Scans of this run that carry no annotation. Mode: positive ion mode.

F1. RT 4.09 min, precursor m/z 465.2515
top (70-100%): 244.1647. high (30-70%): 84.0825 86.0956 127.0502 129.1061 379.2262 459.2763. mid (10-30%): 84.0434 120.0818 130.0590 133.0608 136.1046 159.0876 174.0557 185.1658 187.1021 197.0899 211.1411 215.0984 226.1151 229.0857 244.1317 272.1198 284.1270 302.1349 331.1645 440.2058 456.2313 456.2607 457.0465 462.7382.

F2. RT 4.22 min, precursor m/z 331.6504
top (70-100%): 120.0789. high (30-70%): 129.1011 280.0972. mid (10-30%): 86.0953 107.0435 110.0484 110.0692 127.0518 128.9749 156.0713 162.0205 176.0385 199.1861 201.1189 208.1127 218.0497 225.1027 234.0690 234.1113 235.1179 264.0342 272.1400 288.1404 300.1684 302.0992 303.1494 308.1290 313.1781 316.2111 321.0788 324.0914 329.7881 330.1097.

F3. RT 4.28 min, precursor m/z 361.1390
top (70-100%): 359.1398 361.1408. high (30-70%): 120.0798 213.0984 229.1159 273.1219. mid (10-30%): 86.0928 93.0677 117.0517 131.0389 136.0575 143.1208 152.0643 156.0789 163.1496 171.1239 181.0988 190.1040 199.1248 209.0465 209.1076 211.0924 227.1165 227.1760 229.0934 243.0528 247.1351 283.1074 284.1374 301.0827 301.1248 329.9606 339.1630 340.1083 343.1374 359.2071.

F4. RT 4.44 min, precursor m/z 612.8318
top (70-100%): 612.8307. high (30-70%): 84.0794 86.0954 120.0799 129.1010 227.1045. mid (10-30%): 102.0509 125.1070 147.0768 148.0569 159.0903 162.0909 171.0764 183.1466 185.1211 199.1062 213.0873 215.1451 226.1534 229.1114 233.1266 240.1360 244.1312 285.1777 352.1628 368.2181 369.2160 530.9726 531.3219 606.5660 608.2347 609.3006 609.3331 610.3081 610.3857.

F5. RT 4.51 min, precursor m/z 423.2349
top (70-100%): 423.2361. mid (10-30%): 146.0618. low (0-10%): 104.0507 116.0364 121.0850 136.0690 166.0784 174.0536 175.1156 178.0517 187.1004 195.0721 196.0303 201.9805 211.0898 225.1702 229.1348 242.0838 255.1048 279.6916 291.1332 292.7337 341.1574 356.9718 367.7212 372.1805 386.4424 390.1659 393.2441 397.7314 400.1069 410.4320 411.6656 416.6599 418.8799 421.1763.

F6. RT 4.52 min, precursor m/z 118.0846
top (70-100%): 118.0843. mid (10-30%): 98.9756. low (0-10%): 104.9366 115.0555.

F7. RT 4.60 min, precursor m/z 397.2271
top (70-100%): 129.0999 397.2260. high (30-70%): 131.0752 159.0750 388.2249. mid (10-30%): 79.0528 87.0984 117.0548 136.0511 147.1128 156.0733 173.1280 181.0423 184.1108 222.2502 226.1167 241.1514 244.1318 285.1763 296.0065 301.0833 305.1215 313.1798 316.0632 322.0718 332.1214 353.1649 363.2028 366.8293 373.1322 377.1141 391.1942 394.6832 395.2027.

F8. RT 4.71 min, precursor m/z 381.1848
top (70-100%): 381.1861. high (30-70%): 120.0805. mid (10-30%): 84.0781 85.0250 110.0666 111.8673 121.0830 121.1063 122.0224 130.9956 140.0174 152.0658 178.0941 185.0684 195.0851 206.1188 210.9645 220.0503 221.1437 227.1757 235.1203 245.1333 249.1783 253.0376 272.0917 280.1355 285.1274 291.1588 291.9978 296.9661 314.6910 345.0675 358.1733 359.6687 361.7952 379.0668.

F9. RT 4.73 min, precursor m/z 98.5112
top (70-100%): 96.0100. high (30-70%): 98.5087.

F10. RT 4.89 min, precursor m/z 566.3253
top (70-100%): 566.3246. mid (10-30%): 86.0955 104.0534 120.0823 129.0999 136.0763 187.1076 197.1286 201.1275 459.2846 459.7788 513.7970. low (0-10%): 110.0698 127.0862 166.0601 169.1281 215.1066 218.1342 224.1734 234.1219 237.1302 311.1747 312.1798 472.9157 478.1855 503.2764 503.3065 514.3043 517.2880 532.9207 558.2552 563.9203 563.9759 564.2828 564.3302 564.5785.

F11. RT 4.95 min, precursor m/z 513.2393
top (70-100%): 513.2383. high (30-70%): 110.0710 120.0793 237.1211 265.1164. mid (10-30%): 126.0529 129.0998 217.1396 231.1279 236.1136 238.1213 273.1295 297.1807 336.7057 355.1087 372.1350 382.1063 382.2033 383.1916 399.2056 417.2325 429.9701 449.9867 456.1263 470.2449 473.0201 487.5092 497.2073 497.3324 498.8062 510.0683 510.2900 510.8991.

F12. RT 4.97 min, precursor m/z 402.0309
top (70-100%): 379.0148. high (30-70%): 361.0016. mid (10-30%): 299.0614 317.0625 397.0227. low (0-10%): 86.0973 120.0813 137.0226 140.0560 159.0083 187.0175 195.0006 213.0436 223.0533 225.0286 229.0912 238.1169 254.1790 255.0591 259.0900 279.0125 281.0412 307.1440 323.0198 333.0645 336.1464 341.1168 362.0019 363.0004 365.1167 379.9890 380.0130 381.0207 382.1743 396.2027 400.2502.

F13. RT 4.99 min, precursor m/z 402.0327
top (70-100%): 361.0084 379.0121. high (30-70%): 299.0588 380.0172 397.0224. mid (10-30%): 99.0783 148.0591 155.0651 156.0765 176.9841 177.0193 182.0746 185.0208 186.0562 190.0369 236.0998 244.0991 247.0895 253.0994 263.0461 267.0966 281.0238 281.0503 282.0554 285.0367 287.0996 287.1690 297.1665 307.1963 308.0818 317.0665 333.6501 337.1867 350.0685 352.0785 381.0134.

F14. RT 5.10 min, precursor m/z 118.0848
top (70-100%): 118.0841. mid (10-30%): 117.0707. low (0-10%): 117.0460.

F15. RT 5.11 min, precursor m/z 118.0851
top (70-100%): 118.0842. mid (10-30%): 98.9734.

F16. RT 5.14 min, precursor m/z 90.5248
top (70-100%): 87.0042. low (0-10%): 81.9354 87.5033 88.0213 88.5174.

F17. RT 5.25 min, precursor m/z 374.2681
top (70-100%): 374.2654. mid (10-30%): 131.0892 210.9621 253.1298 356.2541. low (0-10%): 109.0642 109.9214 119.0640 148.0383 149.1296 155.0835 175.1112 175.1552 179.1325 192.0653 223.0792 228.0336 237.0903 243.1193 245.1076 254.0853 254.1405 264.0253 284.1296 308.1003 313.2098 327.9955 330.2202 334.1112 341.1221 345.1506 345.8626 355.0449 356.1889 357.1864 368.8943.

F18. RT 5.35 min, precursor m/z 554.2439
top (70-100%): 554.2506. high (30-70%): 120.0800 129.1007 536.2406. mid (10-30%): 86.0961 93.0710 102.0573 136.0586 167.0764 173.1229 229.1218 231.7398 251.1127 279.0326 304.0464 358.1320 375.1585 386.1371 473.2682 478.7339 480.8192 492.1791 500.2123 513.7707 515.3776 518.2257 519.2269 520.2260 520.2866 527.9969 529.2885 537.2323 539.2505 552.1690 552.2197 552.3262.

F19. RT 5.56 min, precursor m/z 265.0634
top (70-100%): 265.0638. mid (10-30%): 109.1016 135.0042 138.0373 150.0328 160.9908 161.0725 186.9393 188.0074 191.0577 192.0016 215.1104 255.1914. low (0-10%): 124.0043 133.0734 139.0280 173.0507 206.1813 221.9679 224.1131 250.8851.

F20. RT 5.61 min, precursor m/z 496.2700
top (70-100%): 126.0234. high (30-70%): 161.1369 225.1408 277.1119 308.9937 335.2346 478.2620 494.2375 494.3039. mid (10-30%): 100.0224 125.0984 143.0901 145.0028 149.1308 153.0973 159.0611 159.1205 167.0772 199.1439 201.0668 208.0608 220.9717 230.0974 267.9914 274.9370 280.0784 299.2070 352.1306 353.2518 407.1325 439.0380 464.2826 473.1201 473.6648 479.4721 491.6553.

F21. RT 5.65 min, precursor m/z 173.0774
top (70-100%): 173.0768. mid (10-30%): 98.9756 117.0246 130.0637 131.9271 132.0085 149.9608 159.0073. low (0-10%): 131.0116 141.9512 149.9393 150.0134 158.9369 159.9552.

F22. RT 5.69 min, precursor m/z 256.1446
top (70-100%): 162.1101 196.1370. high (30-70%): 81.0687 91.0519 135.1193 135.1439 175.1111 247.1673 256.1443. mid (10-30%): 77.0391 85.0307 86.9883 96.0840 105.0407 109.0963 116.0674 130.0671 133.0858 144.1046 148.0897 149.0591 152.0803 154.0931 158.0703 168.1074 171.1470 173.9568 184.0900 191.9722 194.2055 204.0880 205.1204 219.1013 237.1386 241.7994 243.1411.

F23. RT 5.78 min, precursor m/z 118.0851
top (70-100%): 118.0856. mid (10-30%): 117.0688. low (0-10%): 118.0503 118.1107.

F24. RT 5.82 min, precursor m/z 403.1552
top (70-100%): 282.1363 343.1423. high (30-70%): 122.0242 298.1225 403.1522. mid (10-30%): 124.0315 126.0257 148.8315 159.0285 198.0837 202.9710 222.1136 225.1221 228.1448 229.0813 233.1073 234.0935 237.0952 241.1257 242.1301 243.1192 245.1121 248.0025 252.1187 264.1282 279.1125 283.1395 289.1269 301.1466 325.1445 333.1131 354.0157 378.0234 378.6630 390.1538 401.0230.

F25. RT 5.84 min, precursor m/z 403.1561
top (70-100%): 282.1324. high (30-70%): 122.0267 229.0916 231.1194 343.1488 403.1570. mid (10-30%): 99.9724 112.0202 132.0166 154.0584 215.1142 217.1197 222.1131 228.9852 241.1214 242.1206 243.1217 245.0731 250.8812 252.1316 264.1262 265.1229 280.1074 280.7176 289.0788 298.1182 345.2100 346.0940 350.1169 389.2584 396.1679 401.3458. low (0-10%): 85.0278 130.0304 212.0928 313.1387.

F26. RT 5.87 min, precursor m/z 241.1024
top (70-100%): 241.1033. mid (10-30%): 98.9756 133.0818 177.0020 186.0997 218.0303. low (0-10%): 101.9078 105.0701 135.1131 139.9883 158.9939 164.0797 176.0217 177.9513 182.9431 195.0097 195.0806 200.0155 207.1397 218.0495 218.1214 223.1148 237.0199 239.1586.

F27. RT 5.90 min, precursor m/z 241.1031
top (70-100%): 241.1024. high (30-70%): 140.0027. mid (10-30%): 89.0590 105.0319 121.1025 123.0242 150.0062 158.9957 167.9875 177.0071 195.0123. low (0-10%): 200.0268 209.1283 237.0082.

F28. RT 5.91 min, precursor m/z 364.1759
top (70-100%): 332.6626 364.1761. mid (10-30%): 101.0283 127.0478 143.0578 149.0065 167.1047 169.9997 175.0979 197.1189 199.1280 201.0578 210.0919 214.0981 251.1287 252.1185 258.0687 266.1031 269.1283 271.1382 281.1888 287.1409 306.1263 306.1627 317.1725 323.6543 333.1636 333.6546 362.1567. low (0-10%): 232.0500 240.0949 273.1290 280.1530 283.1027 319.1182 341.8441.

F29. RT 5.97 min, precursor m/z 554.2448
top (70-100%): 554.2448. mid (10-30%): 500.2156 536.2379 552.3395. low (0-10%): 95.0463 129.1030 134.9665 136.0677 141.0675 149.1324 174.0983 213.1614 266.1828 269.1819 348.0013 378.2897 395.2907 396.2988 413.3023 455.6911 459.0555 498.4129 498.4887 501.2139 504.2601 518.2258 519.5109 534.3307 535.1697 536.3392 537.2386 539.2969 540.3799 548.0146 548.5004 552.2959.

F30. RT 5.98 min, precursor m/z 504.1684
top (70-100%): 339.0568 504.1701. high (30-70%): 130.0482 340.0567. mid (10-30%): 79.0492 84.0455 84.0802 107.9930 108.9821 116.9821 126.0564 131.0532 135.9933 145.0600 147.0985 156.0564 174.0077 176.1161 199.0767 209.9933 211.0142 212.0222 253.1331 261.1122 264.0179 269.1269 287.1362 323.0384 334.8679 338.1481 339.0143 440.1543 461.1538 463.2279 479.1639 502.2217.

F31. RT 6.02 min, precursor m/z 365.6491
top (70-100%): 305.1388. high (30-70%): 275.1280. mid (10-30%): 215.1070 236.1123 245.1175 287.1292 306.1410. low (0-10%): 145.0409 181.0603 184.0781 204.9748 209.1049 210.1161 216.1072 216.1380 222.1109 227.1065 228.1123 234.1196 235.1215 239.1121 247.1165 251.1087 252.1161 258.1187 264.1273 266.1239 273.1279 274.2795 282.1289 290.1315 321.1277 328.2014 331.0587 342.6517 343.1587.

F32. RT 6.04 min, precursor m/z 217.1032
top (70-100%): 217.1024. mid (10-30%): 146.9968 158.0089. low (0-10%): 108.9997 114.0920 134.8867 134.9917 147.0337 148.9313 155.9765 158.1335 175.9966 176.1378 176.9714 210.0848.

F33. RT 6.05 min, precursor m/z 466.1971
top (70-100%): 466.1945. mid (10-30%): 304.1145. low (0-10%): 129.1078 163.0896 172.0762 189.1000 207.0555 241.1319 246.9402 259.1069 271.1073 277.1233 279.1576 285.1250 286.1281 314.1322 331.1460 333.1413 343.1363 344.1320 373.1501 376.1362 378.1419 388.1650 391.1541 392.1554 397.9954 404.1989 406.1838 407.1868 420.7359 438.2050 448.1824 456.7956 463.2296 464.2965.

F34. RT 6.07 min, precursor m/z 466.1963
top (70-100%): 466.1968. mid (10-30%): 138.0534 189.1018 304.1148. low (0-10%): 96.8560 157.0294 166.0842 174.0585 178.1395 212.0157 212.0962 219.9789 227.1098 239.1211 256.1220 262.0510 262.8654 285.1329 317.1417 318.0882 318.9841 379.1565 389.1646 391.1577 403.1900 406.1756 407.1751 408.9678 416.2155 429.3259 436.1863 450.1844 451.1813 462.2006 464.1539 464.2141.

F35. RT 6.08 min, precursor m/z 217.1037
top (70-100%): 217.1037. mid (10-30%): 140.0016 155.0340 174.9651 176.9845 184.0080 198.0749. low (0-10%): 133.9271 141.0182 146.0667 158.0133 170.1544 182.0208.

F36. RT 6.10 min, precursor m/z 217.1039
top (70-100%): 217.1040. mid (10-30%): 92.0551 129.0726 150.9646 174.9901. low (0-10%): 98.9780 134.9929 137.9210 139.0103 142.9487 175.9860 189.0229 207.0882.

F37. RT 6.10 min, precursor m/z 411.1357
top (70-100%): 153.9974. high (30-70%): 313.1485. mid (10-30%): 90.0537 136.0749 152.9906 155.9907 258.1148 409.2784 411.1355. low (0-10%): 107.9918 120.0052 136.9684 154.9983 156.9979 162.0544 193.0847 200.0861 203.1140 206.0964 212.0887 245.8168 247.1351 251.1220 267.1104 269.1257 292.1191 298.1284 304.1835 371.1901 382.6505 387.2206 389.1421 392.3027 397.2485 404.1334 409.2221.

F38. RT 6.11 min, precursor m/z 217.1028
top (70-100%): 217.1032. mid (10-30%): 80.9420 132.9601 140.0003 141.0539. low (0-10%): 82.9429 98.9858 100.9884 111.9918 142.9536 148.0061 149.0082 155.9536 157.0113 167.0223 174.9883 175.9844 177.0040 195.0392 203.0931 209.0979 210.9776 213.0226.

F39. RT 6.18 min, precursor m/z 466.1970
top (70-100%): 466.1974. mid (10-30%): 406.1714. low (0-10%): 85.0277 145.0473 196.1698 232.9280 255.1227 271.1120 280.8677 285.1165 286.1274 287.1330 289.1978 291.1175 291.1465 296.0818 299.1401 300.1273 317.1352 327.1196 328.1717 333.1658 344.1340 345.1418 347.1147 347.1558 362.0116 425.9313 430.0983 430.1772 446.2793 446.3871 448.1823 460.1904 463.4102 464.3199.

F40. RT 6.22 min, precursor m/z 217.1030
top (70-100%): 217.1043. mid (10-30%): 185.1007. low (0-10%): 105.0441 117.0691 132.9600 139.9850 140.0061 143.0828 145.9816 149.0199 150.9691 158.0078 166.9787 174.9841 214.0990 215.1267.

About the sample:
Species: Mus musculus
MS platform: maXis
Project: CalTech murine model autism study
Tags: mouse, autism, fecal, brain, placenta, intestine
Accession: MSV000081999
